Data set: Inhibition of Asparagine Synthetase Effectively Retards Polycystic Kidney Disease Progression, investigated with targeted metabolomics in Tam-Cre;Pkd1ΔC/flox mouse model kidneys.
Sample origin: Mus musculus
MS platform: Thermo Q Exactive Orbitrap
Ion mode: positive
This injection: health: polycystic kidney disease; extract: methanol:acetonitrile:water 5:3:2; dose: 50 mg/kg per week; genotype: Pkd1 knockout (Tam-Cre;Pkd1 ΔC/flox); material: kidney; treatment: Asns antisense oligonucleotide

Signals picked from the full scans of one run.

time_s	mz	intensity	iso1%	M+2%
56	173.977	6.5e4	-	-
57	99.014	2.0e5	-	-
58	90.009	1.1e5	-	-
59	99.014	2.1e5	-	-
59	110.522	8.2e4	-	-
59	104.542	5.7e4	-	-
59	292.202	5.7e4	-	-
60	90.008	1.1e5	-	-
60	276.144	7.5e4	-	-
61	258.977	6.1e4	-	-
61	110.522	8.5e4	-	-
61	109.522	5.0e4	-	-
62	374.138	8.9e4	-	-
62	314.091	2.0e5	27	-
62	162.058	5.6e5	7	5
62	260.149	1.4e5	-	-
62	464.081	5.9e4	-	-
63	153.998	4.9e4	-	-
63	290.135	8.4e4	-	-
63	151.096	4.9e4	-	-
63	218.139	8.6e5	11	-
63	110.542	6.6e4	-	-
63	99.014	2.3e5	-	-
63	262.165	1.8e5	13	-
63	83.536	7.3e4	-	-
64	112.520	5.0e4	-	-
64	119.086	5.6e5	-	-
64	111.020	1.4e6	-	-
65	232.980	1.5e5	-	-
65	110.020	1.1e6	-	-
66	110.522	1.1e5	-	-
66	99.014	2.6e5	-	-
66	173.078	1.8e5	-	-
67	85.076	5.5e4	-	-
67	250.093	5.5e4	-	-
67	77.999	1.4e5	-	-
68	176.013	1.3e5	-	-
68	110.522	1.1e5	-	-
70	143.040	1.0e5	-	-
70	111.020	1.3e6	-	-
70	171.993	6.1e5	4	-
70	186.956	1.1e6	-	-
70	116.962	6.2e4	-	-
71	112.520	5.6e4	-	-
71	265.886	5.4e4	-	-
71	90.009	1.1e5	-	-
71	110.522	1.0e5	-	-
71	90.526	1.1e6	-	-
71	130.008	9.0e4	-	-
71	101.012	5.8e4	-	-
72	91.028	6.0e4	-	-
73	119.086	5.5e5	-	-
73	110.522	8.8e4	-	-
73	112.520	6.1e4	-	-
74	166.086	4.9e5	-	-
75	91.006	1.6e5	-	-
75	116.524	4.9e4	-	-
76	83.038	6.9e4	-	-
77	111.020	1.3e6	-	-
77	91.028	7.1e4	-	-
78	111.020	1.3e6	-	-
78	90.526	1.1e6	-	-
78	110.020	1.0e6	-	-
78	171.993	5.9e5	-	-
78	182.985	7.9e5	6	-
78	99.014	2.6e5	-	-
78	101.509	1.1e5	-	-
78	120.024	5.6e4	-	-
79	90.009	1.2e5	-	-
79	125.986	1.2e5	-	-
80	158.003	4.9e5	-	-
80	110.522	1.0e5	-	-
80	70.013	1.6e5	-	-
80	158.964	5.8e4	-	-
80	299.062	5.4e4	-	-
81	90.008	1.1e5	-	-
81	88.023	5.1e4	-	-
81	99.056	6.8e4	-	-
81	186.956	1.4e6	-	-
81	226.954	5.0e4	-	-
82	82.537	5.7e5	-	-
82	81.521	4.6e5	-	-
82	73.532	1.0e5	-	-
83	297.082	1.6e5	-	-
84	223.064	9.6e4	-	-
84	119.086	5.9e5	-	-
84	87.081	2.3e5	-	-
84	219.080	1.3e5	-	-
84	148.019	6.4e4	-	-
85	208.944	4.7e4	-	-
85	100.510	7.7e5	-	-
85	99.014	2.6e5	-	-
85	291.378	8.2e4	-	-
85	283.370	5.7e4	-	-
85	166.086	6.4e5	10	-
85	120.081	7.1e4	-	-
86	159.969	2.8e5	-	-
86	79.018	2.3e5	-	-
86	162.998	7.3e4	-	-
87	110.522	1.1e5	-	-
87	87.004	1.9e5	-	-
88	90.008	1.0e5	-	-
88	283.263	9.5e4	-	-
88	110.522	8.0e4	-	-
88	182.985	7.4e5	-	-
88	151.035	7.9e4	-	-
88	131.904	5.7e4	-	-
88	139.982	4.9e4	-	-
89	110.522	8.0e4	-	-
89	90.009	1.1e5	-	-
90	266.883	1.9e5	-	-
90	113.528	9.0e4	-	-
90	161.970	6.7e4	-	-
90	264.381	6.5e4	-	-
90	176.972	8.7e5	-	-
90	292.376	2.8e5	-	-
91	154.967	6.4e4	-	-
91	171.993	6.6e5	4	-
91	148.977	4.3e5	-	-
91	159.965	1.5e5	-	-
91	110.020	9.9e5	-	-
91	141.959	6.5e5	3	-
91	200.972	2.2e5	-	-
92	182.985	7.6e5	-	-
93	252.886	6.8e4	-	-
93	182.985	6.8e5	-	-
93	130.967	4.1e5	-	-
93	110.522	9.9e4	-	-
93	117.935	4.9e4	-	-
94	90.526	9.8e5	-	-
94	203.048	6.1e4	-	-
95	171.993	6.4e5	-	-
95	186.993	1.6e5	-	-
95	236.939	2.3e5	-	-
95	110.522	9.5e4	-	-
95	128.904	5.7e4	-	-
95	246.370	5.0e4	-	-
97	146.081	9.8e4	-	-
97	261.891	5.7e4	-	-
97	131.082	6.7e4	-	-
97	101.096	1.3e5	-	-
97	255.376	1.3e5	-	-
98	156.966	2.8e5	-	-
99	84.045	5.2e5	-	-
99	96.961	6.5e4	-	-
99	112.520	4.9e4	-	-
100	254.949	1.1e5	-	-
100	177.967	4.9e4	-	-
100	110.522	8.4e4	-	-
101	175.977	5.3e4	-	-
101	114.972	3.2e5	-	-
101	108.518	1.1e5	-	-
101	258.887	7.9e4	-	-
101	301.888	7.0e4	-	-
101	113.060	5.9e4	-	-
101	163.940	5.4e4	-	-
101	158.154	4.8e4	-	-
101	204.967	2.1e5	-	-
101	184.961	1.1e5	-	-
101	217.003	7.0e4	-	-
101	174.977	6.0e4	-	-
102	115.039	1.0e5	-	-
102	102.128	5.4e4	-	-
102	194.118	2.4e5	-	-
102	110.522	1.0e5	-	-
102	83.086	5.1e4	-	-
102	217.105	2.9e5	9	-
103	100.014	1.1e5	-	-
103	90.008	8.9e4	-	-
103	210.112	7.5e4	-	-
103	497.116	3.8e5	-	-
103	523.571	6.6e4	-	-
103	220.118	3.6e5	7	-
103	247.167	3.4e5	-	-
103	688.156	1.2e5	29	-
103	332.589	8.2e4	-	-
103	206.139	8.2e4	-	-
103	187.960	8.0e4	-	-
103	384.115	7.6e4	-	-
103	187.957	4.9e4	-	-
104	344.582	3.9e5	21	-
104	371.037	1.9e5	36	-
104	178.123	1.8e5	14	-
104	173.078	1.5e5	-	-
104	359.104	1.3e5	-	-
104	563.555	7.8e4	-	-
104	394.164	2.6e5	-	-
104	184.058	1.1e5	-	-
104	110.522	1.0e5	-	-
104	243.183	2.0e5	28	-
104	393.169	1.1e5	-	-
104	664.786	6.0e4	-	-
104	411.021	5.1e4	-	-
104	423.197	1.8e5	-	-
104	256.850	1.6e5	-	-
104	230.140	9.2e4	-	-
104	221.170	6.8e4	-	-
104	302.196	6.1e4	-	-
104	384.772	5.8e4	-	-
105	112.520	6.4e4	-	-
